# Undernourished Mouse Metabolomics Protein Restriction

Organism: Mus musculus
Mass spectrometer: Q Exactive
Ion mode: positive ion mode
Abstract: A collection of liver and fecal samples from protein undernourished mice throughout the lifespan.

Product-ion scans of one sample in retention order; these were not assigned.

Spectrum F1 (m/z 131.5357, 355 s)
{"peakList": [[69.0709, 6], [86.0976, 100], [88.0055, 72], [89.1166, 3], [97.0110, 28], [100.0154, 3], [115.9657, 12], [116.9735, 4]]}

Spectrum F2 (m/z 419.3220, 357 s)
{"peakList": [[52.0656, 5], [57.0710, 47], [71.0866, 100], [85.1024, 56], [123.0536, 7], [127.1503, 14], [149.0255, 84], [151.0462, 7], [230.8971, 7]]}

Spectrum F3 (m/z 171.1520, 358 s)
{"peakList": [[55.0553, 20], [69.0711, 3], [72.0455, 98], [83.0866, 26], [89.0722, 96], [95.0504, 4], [111.0814, 3], [148.9791, 5], [171.1516, 100]]}

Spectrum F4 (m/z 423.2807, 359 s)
{"peakList": [[67.0553, 8], [81.0711, 27], [91.0555, 10], [93.0712, 30], [95.0871, 28], [105.0713, 19], [107.0870, 21], [109.1028, 8], [119.0874, 11], [121.1029, 11], [133.1030, 12], [135.1185, 12], [145.1034, 14], [147.1191, 13], [341.2519, 17], [351.2356, 11], [405.2696, 100], [423.2785, 15]]}

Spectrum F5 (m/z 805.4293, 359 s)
{"peakList": [[124.0775, 13], [136.0779, 8], [138.0934, 7], [164.0730, 10], [180.1045, 100], [225.1414, 6], [271.1476, 5], [272.1320, 22], [285.1640, 14], [303.1746, 43], [343.1697, 58], [344.1775, 42], [468.2560, 25], [591.3260, 7], [593.3396, 11], [668.3438, 7], [699.3868, 14], [805.4252, 12]]}

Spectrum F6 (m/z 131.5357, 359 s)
{"peakList": [[79.0000, 7], [86.0977, 100], [88.0055, 78], [97.0110, 36], [115.9657, 15], [116.9739, 6]]}

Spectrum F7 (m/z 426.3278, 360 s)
{"peakList": [[81.0710, 8], [93.0712, 8], [95.0870, 12], [105.0713, 13], [107.0872, 11], [119.0873, 12], [121.1032, 9], [131.0874, 7], [133.1030, 8], [145.1032, 8], [147.1192, 7], [159.1192, 10], [165.0935, 6], [199.1504, 6], [213.1676, 6], [337.2595, 6], [355.2681, 100], [373.2790, 68]]}

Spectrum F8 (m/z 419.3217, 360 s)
{"peakList": [[57.0710, 46], [69.9599, 6], [71.0866, 100], [85.1023, 59], [121.0314, 8], [149.0253, 81], [176.2073, 7], [363.9038, 8]]}

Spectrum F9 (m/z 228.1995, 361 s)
{"peakList": [[55.0553, 37], [67.0553, 48], [69.0710, 22], [81.0711, 56], [83.0867, 35], [93.0713, 11], [95.0870, 100], [97.0662, 7], [97.1027, 23], [109.1029, 50], [111.0821, 7], [119.0873, 11], [133.1030, 12], [147.1189, 7], [175.1508, 47], [193.1615, 27], [211.1724, 9], [228.1992, 16]]}

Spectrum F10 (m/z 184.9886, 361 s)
{"peakList": [[57.9358, 6], [58.9437, 14], [69.0708, 3], [74.9388, 9], [75.9465, 3], [84.9468, 4], [98.9627, 5], [114.9580, 49], [115.9658, 23], [116.9737, 100], [117.9815, 87], [123.1186, 7], [126.9694, 4], [132.9688, 22], [133.9769, 6], [139.9897, 7], [143.9610, 6], [161.9720, 20]]}

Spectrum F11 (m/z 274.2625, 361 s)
{"peakList": [[57.0710, 49], [70.0662, 73], [71.0866, 22], [85.1024, 7], [88.0770, 100], [102.0928, 28], [106.0878, 56], [229.2029, 5], [230.2511, 6], [256.2670, 39]]}

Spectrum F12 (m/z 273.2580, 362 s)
{"peakList": [[55.0553, 8], [67.0553, 7], [69.0709, 4], [81.0710, 15], [83.0868, 10], [88.0767, 4], [93.0714, 4], [95.0869, 28], [97.1027, 11], [109.1029, 17], [119.0874, 5], [133.1032, 6], [151.1505, 4], [175.1509, 22], [193.1615, 19], [211.1728, 14], [228.1992, 100], [229.1830, 6]]}

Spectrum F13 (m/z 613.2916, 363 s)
{"peakList": [[81.0711, 11], [95.0872, 12], [105.0714, 13], [126.0238, 72], [145.1037, 10], [157.1037, 10], [159.1191, 13], [199.1519, 11], [208.0665, 17], [209.1354, 22], [213.1673, 12], [227.1466, 16], [319.2467, 20], [337.2573, 40], [462.2736, 100], [480.2853, 56], [498.2953, 48], [516.3075, 18]]}

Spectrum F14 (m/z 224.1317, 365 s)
{"peakList": [[56.9433, 4], [58.0662, 15], [60.0818, 6], [79.0554, 24], [91.0556, 22], [93.0712, 72], [95.0506, 5], [103.0558, 4], [105.0462, 5], [113.9654, 19], [119.0510, 12], [121.0666, 25], [141.9606, 6], [155.9769, 5], [159.9715, 10], [165.0571, 43], [200.9753, 5], [224.1314, 100]]}

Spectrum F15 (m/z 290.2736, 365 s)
{"peakList": [[56.0506, 10], [57.0709, 8], [58.0662, 6], [60.0454, 1], [71.0866, 4], [74.0611, 9], [85.1024, 2], [86.0613, 2], [88.0770, 34], [118.0880, 7], [122.0830, 6], [242.2512, 38], [272.2625, 2], [290.2731, 100]]}

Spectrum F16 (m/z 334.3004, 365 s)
{"peakList": [[57.0346, 4], [57.0711, 4], [79.9491, 5], [86.0610, 6], [88.0768, 31], [134.9586, 5], [209.2601, 6], [242.2518, 33], [286.2776, 9], [334.2998, 100]]}

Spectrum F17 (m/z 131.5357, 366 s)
{"peakList": [[69.0709, 4], [79.0001, 4], [86.0977, 100], [88.0055, 95], [89.1166, 3], [97.0110, 34], [115.9660, 16], [116.9736, 3]]}

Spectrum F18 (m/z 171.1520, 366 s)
{"peakList": [[55.0553, 22], [69.0708, 4], [72.0455, 100], [83.0867, 28], [89.0722, 81], [93.0712, 4], [111.0828, 5], [148.9785, 5], [171.1516, 85]]}

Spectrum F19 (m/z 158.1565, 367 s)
{"peakList": [[55.9354, 2], [57.0710, 22], [86.0977, 2], [102.0929, 50], [112.1139, 2], [128.9525, 2], [158.1563, 100]]}

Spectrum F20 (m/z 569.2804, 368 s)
{"peakList": [[67.0553, 11], [70.0299, 10], [79.0554, 13], [81.0710, 8], [88.0406, 100], [91.0556, 16], [93.0713, 9], [95.0869, 5], [105.0714, 11], [117.0717, 8], [119.0872, 6], [120.0133, 5], [129.0717, 6], [131.0875, 8], [143.0876, 5], [391.1812, 5], [480.2307, 15], [569.2795, 23]]}

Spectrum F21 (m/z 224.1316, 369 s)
{"peakList": [[56.9432, 4], [58.0662, 17], [60.0819, 12], [72.9382, 4], [79.0554, 25], [91.0556, 18], [93.0713, 69], [95.0505, 5], [113.9655, 16], [119.0508, 8], [121.0666, 22], [131.9755, 3], [141.9609, 7], [155.9771, 5], [159.9713, 8], [165.0570, 38], [200.9758, 4], [224.1314, 100]]}

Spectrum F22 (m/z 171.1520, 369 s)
{"peakList": [[55.0553, 24], [72.0455, 100], [83.0868, 31], [89.0723, 81], [107.9520, 4], [111.0813, 3], [171.1518, 99]]}

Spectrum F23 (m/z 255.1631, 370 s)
{"peakList": [[57.0710, 24], [67.0554, 7], [83.0866, 7], [93.0716, 5], [95.0870, 12], [107.0872, 10], [109.1028, 34], [111.0821, 9], [123.0822, 6], [125.0980, 11], [133.1029, 6], [137.0983, 11], [139.0774, 12], [149.1342, 14], [151.1498, 13], [167.1453, 12], [195.1407, 100], [255.1615, 22]]}

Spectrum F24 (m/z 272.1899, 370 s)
{"peakList": [[57.0709, 19], [83.0865, 4], [95.0870, 7], [107.0870, 8], [109.1028, 25], [111.0819, 7], [123.1188, 4], [125.0977, 6], [137.0983, 8], [139.0774, 10], [149.1348, 13], [151.1137, 5], [151.1507, 14], [167.1458, 10], [195.1409, 100], [254.2147, 16], [255.1627, 87], [255.1899, 4]]}

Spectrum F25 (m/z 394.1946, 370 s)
{"peakList": [[79.0557, 7], [93.0715, 8], [95.0868, 7], [100.9063, 6], [107.0505, 7], [198.0945, 6], [213.1048, 9], [229.1369, 14], [259.1106, 7], [272.1193, 12], [273.1271, 18], [277.2205, 10], [287.1434, 8], [288.1511, 30], [306.2863, 6], [321.1642, 22], [335.1818, 8], [394.1937, 100]]}

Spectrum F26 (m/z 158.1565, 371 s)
{"peakList": [[57.0710, 18], [102.0928, 43], [112.1137, 2], [116.1086, 1], [158.1563, 100]]}

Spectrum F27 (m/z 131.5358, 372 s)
{"peakList": [[69.0709, 5], [79.0002, 5], [86.0976, 100], [88.0055, 86], [97.0110, 33], [115.9658, 13], [116.9736, 6]]}

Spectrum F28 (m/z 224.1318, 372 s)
{"peakList": [[58.0662, 12], [60.0818, 9], [72.9381, 5], [79.0554, 21], [91.0556, 20], [93.0713, 71], [95.0506, 4], [97.9701, 4], [113.9655, 16], [119.0511, 7], [121.0666, 22], [131.9763, 4], [141.9605, 7], [155.9770, 5], [159.9715, 10], [165.0571, 37], [200.9755, 4], [224.1314, 100]]}

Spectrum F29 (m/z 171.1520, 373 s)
{"peakList": [[55.0553, 20], [72.0455, 100], [83.0868, 31], [89.0722, 70], [111.0827, 3], [113.0997, 4], [130.9685, 4], [148.9795, 5], [171.1516, 82]]}

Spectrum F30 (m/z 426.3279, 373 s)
{"peakList": [[81.0711, 9], [93.0713, 7], [95.0868, 8], [105.0716, 9], [107.0875, 9], [119.0872, 7], [121.1030, 6], [131.0876, 6], [133.1032, 8], [145.1033, 10], [147.1187, 8], [159.1190, 10], [173.1354, 7], [185.1352, 7], [199.1513, 7], [213.1667, 11], [355.2681, 100], [373.2788, 56]]}

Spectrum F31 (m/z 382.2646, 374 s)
{"peakList": [[58.0471, 3], [106.9107, 5], [107.0508, 7], [108.0543, 5], [125.0979, 6], [165.0936, 63], [189.0931, 7], [203.1100, 18], [210.0877, 5], [283.1731, 16], [301.1839, 36], [319.1949, 100], [369.8239, 5]]}

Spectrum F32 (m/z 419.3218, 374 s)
{"peakList": [[57.0710, 50], [71.0866, 100], [85.1023, 44], [90.0135, 6], [149.0255, 83], [183.0363, 9], [225.2097, 8], [304.7693, 7], [320.8413, 7]]}

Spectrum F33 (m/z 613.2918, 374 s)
{"peakList": [[93.0713, 12], [95.0868, 11], [107.0870, 14], [119.0872, 12], [126.0238, 72], [159.1189, 13], [185.1354, 12], [199.1510, 19], [208.0668, 17], [209.1359, 24], [213.1664, 12], [227.1467, 18], [319.2466, 24], [337.2571, 41], [462.2736, 100], [480.2841, 57], [498.2942, 41], [516.3074, 20]]}

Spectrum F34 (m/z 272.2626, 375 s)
{"peakList": [[55.0553, 10], [56.0506, 12], [57.0710, 6], [67.0554, 12], [69.0710, 10], [79.0555, 6], [81.0711, 8], [82.0663, 4], [83.0866, 6], [93.0713, 4], [95.0868, 8], [109.1030, 3], [224.2398, 12], [236.2406, 9], [254.2514, 100]]}

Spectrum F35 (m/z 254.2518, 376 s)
{"peakList": [[55.0552, 14], [56.0505, 11], [57.0709, 6], [63.9999, 5], [67.0553, 11], [69.0709, 8], [69.9298, 5], [81.0712, 9], [93.0718, 6], [95.0865, 5], [97.1019, 7], [224.2406, 13], [236.2399, 7], [254.2513, 100]]}

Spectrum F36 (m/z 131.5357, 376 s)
{"peakList": [[69.0709, 3], [79.0001, 5], [86.0976, 100], [88.0055, 78], [97.0109, 36], [115.9659, 13], [116.9734, 5]]}

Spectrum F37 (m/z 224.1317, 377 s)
{"peakList": [[56.9432, 5], [58.0662, 15], [60.0819, 8], [72.9382, 5], [79.0553, 23], [91.0555, 18], [93.0712, 67], [95.0503, 4], [97.9702, 4], [113.9654, 17], [119.0513, 7], [121.0666, 22], [141.9610, 10], [155.9776, 7], [159.9715, 11], [165.0570, 39], [177.9591, 4], [224.1311, 100]]}

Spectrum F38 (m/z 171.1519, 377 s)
{"peakList": [[55.0553, 21], [72.0454, 99], [83.0867, 28], [89.0723, 91], [171.1517, 100]]}

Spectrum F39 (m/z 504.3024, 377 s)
{"peakList": [[55.0553, 11], [69.0348, 6], [69.0710, 15], [73.0659, 7], [81.0711, 8], [83.0869, 24], [93.0712, 6], [95.0870, 10], [97.0663, 11], [107.0872, 8], [111.0823, 11], [121.1029, 8], [160.0780, 22], [204.1046, 23], [232.1001, 7], [292.1579, 40], [320.1532, 7], [504.3024, 100]]}

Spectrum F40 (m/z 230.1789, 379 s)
{"peakList": [[57.0710, 100], [99.0820, 8], [120.9669, 3], [121.9747, 4], [127.0770, 3], [141.0932, 20], [165.9646, 4], [195.1410, 5], [213.1518, 30]]}

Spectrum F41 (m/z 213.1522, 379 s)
{"peakList": [[53.9111, 4], [57.0710, 100], [69.0709, 12], [88.0768, 29], [99.0821, 11], [107.0872, 9], [109.0665, 6], [137.0991, 5], [141.0929, 12], [153.0938, 7], [195.1416, 7]]}

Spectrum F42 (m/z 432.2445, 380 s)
{"peakList": [[69.0346, 11], [83.0503, 4], [93.0716, 11], [105.0715, 100], [111.0462, 4], [119.0513, 4], [121.0667, 24], [129.0562, 5], [267.1259, 4], [387.1853, 5]]}

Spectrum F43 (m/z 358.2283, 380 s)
{"peakList": [[57.0710, 100], [95.0507, 6], [107.0870, 10], [109.0666, 11], [121.1027, 8], [123.0826, 7], [135.1187, 8], [137.0615, 6], [147.1192, 6], [149.0984, 7], [165.1311, 7], [193.1261, 11], [221.1205, 14], [239.1316, 37], [249.1885, 14], [267.2001, 23], [277.1835, 25], [295.1945, 52]]}

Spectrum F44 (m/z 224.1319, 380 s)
{"peakList": [[56.9432, 4], [58.0663, 15], [60.0819, 9], [72.9381, 6], [79.0554, 23], [91.0556, 21], [93.0713, 69], [97.9702, 5], [103.0555, 4], [113.9655, 17], [119.0511, 7], [121.0666, 23], [141.9609, 11], [155.9774, 7], [159.9715, 14], [165.0571, 46], [200.9756, 7], [224.1314, 100]]}

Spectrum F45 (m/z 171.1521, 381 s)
{"peakList": [[55.0553, 20], [67.0871, 3], [72.0455, 100], [83.0868, 31], [89.0723, 88], [111.0817, 3], [148.9791, 4], [171.1518, 85]]}

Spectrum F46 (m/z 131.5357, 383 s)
{"peakList": [[69.0710, 4], [79.0001, 6], [86.0977, 100], [88.0056, 78], [89.1165, 4], [97.0110, 46], [115.9658, 13], [116.9737, 5]]}

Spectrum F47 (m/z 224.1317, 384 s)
{"peakList": [[56.9432, 5], [58.0662, 16], [60.0819, 10], [72.9381, 6], [79.0554, 21], [91.0556, 22], [93.0713, 75], [97.9701, 6], [113.9656, 25], [119.0509, 10], [121.0666, 27], [131.9764, 5], [141.9611, 11], [155.9772, 6], [159.9716, 15], [165.0571, 39], [200.9756, 7], [224.1314, 100]]}

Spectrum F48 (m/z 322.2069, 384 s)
{"peakList": [[100.0329, 5], [135.0821, 7], [151.0777, 37], [163.1148, 6], [191.1093, 100], [305.1786, 17]]}

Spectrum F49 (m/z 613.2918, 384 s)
{"peakList": [[81.0710, 9], [119.0874, 15], [126.0238, 64], [133.1032, 11], [145.1032, 12], [157.1037, 13], [159.1185, 16], [185.1352, 13], [199.1502, 15], [209.1351, 24], [213.1671, 11], [227.1465, 13], [319.2465, 21], [337.2572, 36], [462.2741, 100], [480.2848, 61], [498.2963, 48], [516.3055, 23]]}

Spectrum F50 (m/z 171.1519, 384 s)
{"peakList": [[55.0553, 23], [72.0454, 98], [83.0867, 27], [89.0722, 96], [126.1470, 3], [148.9789, 4], [171.1517, 100]]}

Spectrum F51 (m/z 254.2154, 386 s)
{"peakList": [[55.0553, 23], [57.0346, 11], [67.0553, 61], [69.0709, 23], [79.0555, 23], [81.0710, 69], [83.0867, 16], [93.0714, 21], [95.0869, 100], [107.0870, 11], [109.1029, 55], [121.1029, 31], [123.1187, 11], [135.1192, 20], [201.1662, 17], [219.1790, 10], [237.1883, 42], [254.2154, 22]]}

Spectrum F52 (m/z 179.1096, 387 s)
{"peakList": [[57.0346, 100], [137.0985, 8], [151.0775, 22], [164.0422, 10], [179.1092, 69]]}

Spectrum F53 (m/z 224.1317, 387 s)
{"peakList": [[56.9432, 6], [58.0662, 13], [60.0819, 9], [72.9381, 4], [79.0554, 23], [91.0555, 19], [93.0713, 69], [97.9701, 4], [113.9654, 22], [119.0509, 8], [121.0667, 21], [131.9765, 5], [141.9608, 12], [155.9768, 6], [159.9715, 11], [165.0571, 38], [200.9755, 6], [224.1314, 100]]}

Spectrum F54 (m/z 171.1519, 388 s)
{"peakList": [[55.0553, 25], [69.0708, 4], [72.0455, 100], [83.0867, 33], [89.0723, 88], [111.0823, 4], [148.9801, 4], [161.1455, 4], [171.1517, 98]]}

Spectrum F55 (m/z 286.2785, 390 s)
{"peakList": [[55.0553, 11], [56.0506, 13], [57.0710, 6], [58.0299, 3], [67.0553, 11], [69.0710, 12], [71.0867, 6], [79.0556, 6], [81.0710, 9], [82.0662, 5], [83.0869, 4], [93.0710, 3], [95.0870, 8], [109.1026, 3], [238.2563, 11], [250.2560, 7], [268.2674, 100]]}

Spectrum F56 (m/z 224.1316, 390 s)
{"peakList": [[53.0397, 4], [58.0662, 15], [60.0818, 8], [79.0553, 24], [91.0555, 19], [93.0713, 73], [97.9703, 5], [105.0460, 5], [113.9654, 27], [119.0508, 9], [121.0665, 25], [131.9763, 6], [141.9604, 14], [155.9772, 6], [159.9711, 16], [165.0570, 43], [200.9754, 9], [224.1314, 100]]}

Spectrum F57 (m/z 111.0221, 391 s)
{"peakList": [[70.0662, 8], [79.0002, 3], [83.0618, 4], [88.0056, 100], [97.0110, 51]]}

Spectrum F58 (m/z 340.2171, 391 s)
{"peakList": [[57.0710, 100], [93.0712, 10], [95.0506, 7], [119.0875, 11], [121.1029, 15], [133.1030, 18], [147.1189, 14], [149.0981, 12], [151.1131, 8], [161.0987, 13], [165.1300, 12], [175.1139, 10], [184.1281, 9], [211.1360, 17], [217.1631, 7], [249.1877, 14], [267.1998, 39], [295.1946, 46]]}

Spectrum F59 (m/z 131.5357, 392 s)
{"peakList": [[69.0710, 5], [79.0001, 5], [86.0977, 88], [88.0055, 100], [97.0110, 40], [115.9658, 17], [116.9735, 5]]}

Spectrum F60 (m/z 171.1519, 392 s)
{"peakList": [[55.0554, 23], [72.0455, 94], [81.9602, 3], [83.0868, 30], [89.0723, 79], [125.0983, 3], [171.1518, 100]]}

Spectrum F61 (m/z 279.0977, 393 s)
{"peakList": [[51.9490, 2], [57.0707, 2], [67.0553, 3], [70.0214, 2], [80.1034, 2], [81.0708, 5], [95.0868, 5], [121.0307, 2], [125.0351, 2], [149.0256, 51], [168.9043, 2], [173.0538, 9], [201.0492, 28], [204.1285, 2], [207.7647, 2], [219.0602, 38], [242.2818, 2], [279.0972, 100]]}

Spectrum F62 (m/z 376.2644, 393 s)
{"peakList": [[57.0710, 38], [70.9490, 1], [97.0663, 1], [125.0725, 3], [126.0570, 2], [136.9656, 1], [148.1830, 1], [202.0529, 1], [208.1474, 2], [209.1321, 11], [218.1317, 3], [219.1152, 2], [275.1791, 6], [292.2048, 6], [293.1902, 5], [302.1909, 14], [326.3907, 1], [376.2644, 100]]}

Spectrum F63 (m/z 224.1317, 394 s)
{"peakList": [[56.9433, 7], [58.0663, 13], [60.0818, 8], [72.9382, 6], [79.0554, 17], [91.0555, 18], [93.0713, 65], [97.9702, 5], [113.9654, 24], [119.0509, 8], [121.0666, 18], [131.9762, 4], [141.9608, 11], [155.9768, 6], [159.9714, 14], [165.0572, 34], [200.9759, 7], [224.1314, 100]]}

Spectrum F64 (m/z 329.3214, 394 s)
{"peakList": [[57.0709, 9], [69.0709, 3], [71.0866, 6], [95.0870, 4], [98.9855, 21], [268.2672, 100], [329.3205, 19]]}

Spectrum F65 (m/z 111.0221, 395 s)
{"peakList": [[69.0460, 3], [70.0662, 13], [79.0001, 8], [83.0614, 5], [87.0054, 5], [88.0056, 100], [93.0461, 6], [94.9393, 3], [97.0110, 55], [106.0163, 5]]}

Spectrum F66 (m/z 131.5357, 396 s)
{"peakList": [[69.0709, 3], [79.0001, 6], [86.0977, 100], [88.0056, 90], [89.1167, 4], [97.0111, 42], [106.0166, 3], [115.9658, 13], [116.9738, 6]]}

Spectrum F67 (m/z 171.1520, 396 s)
{"peakList": [[55.0553, 25], [72.0455, 98], [83.0868, 29], [89.0723, 91], [142.8840, 4], [169.1821, 3], [171.1516, 100]]}

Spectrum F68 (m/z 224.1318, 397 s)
{"peakList": [[56.9433, 5], [58.0662, 13], [60.0819, 10], [72.9382, 6], [79.0555, 19], [91.0556, 16], [93.0713, 67], [95.0504, 6], [113.9654, 26], [119.0512, 8], [121.0666, 20], [131.9763, 5], [141.9607, 15], [155.9770, 7], [159.9713, 14], [165.0571, 39], [200.9753, 8], [224.1315, 100]]}

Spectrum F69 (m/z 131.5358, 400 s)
{"peakList": [[69.0710, 3], [79.0000, 9], [86.0977, 73], [88.0055, 100], [97.0110, 45], [115.9658, 13], [116.9735, 5]]}

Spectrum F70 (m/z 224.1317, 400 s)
{"peakList": [[56.9432, 7], [58.0662, 14], [60.0819, 8], [72.9382, 7], [79.0554, 24], [91.0556, 18], [93.0712, 69], [97.9701, 7], [113.9654, 26], [119.0510, 9], [121.0666, 24], [131.9762, 6], [141.9606, 16], [155.9768, 9], [159.9714, 18], [165.0571, 38], [200.9753, 8], [224.1313, 100]]}

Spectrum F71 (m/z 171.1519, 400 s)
{"peakList": [[55.0553, 23], [72.0455, 100], [83.0867, 24], [89.0722, 85], [111.0818, 3], [171.1516, 92]]}

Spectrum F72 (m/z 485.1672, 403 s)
{"peakList": [[81.0346, 7], [95.0504, 11], [107.0507, 60], [109.0301, 33], [121.0668, 13], [147.0458, 6], [165.0207, 63], [177.0210, 88], [183.0314, 11], [195.0318, 78], [253.0539, 15], [271.0642, 24], [273.0794, 16], [285.0789, 27], [289.0729, 6], [297.0794, 40], [379.1234, 49], [391.1233, 100]]}

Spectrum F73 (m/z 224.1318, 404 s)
{"peakList": [[56.9432, 6], [58.0662, 15], [60.0819, 9], [72.9381, 6], [79.0554, 23], [91.0555, 20], [93.0713, 69], [97.9701, 6], [113.9654, 24], [119.0509, 9], [121.0666, 24], [131.9764, 5], [141.9606, 13], [155.9769, 5], [159.9715, 19], [165.0571, 42], [200.9760, 5], [224.1314, 100]]}

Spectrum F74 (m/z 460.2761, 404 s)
{"peakList": [[69.0346, 4], [91.0554, 4], [107.0871, 15], [119.0874, 100], [135.0825, 21], [281.1426, 4], [415.2171, 8]]}
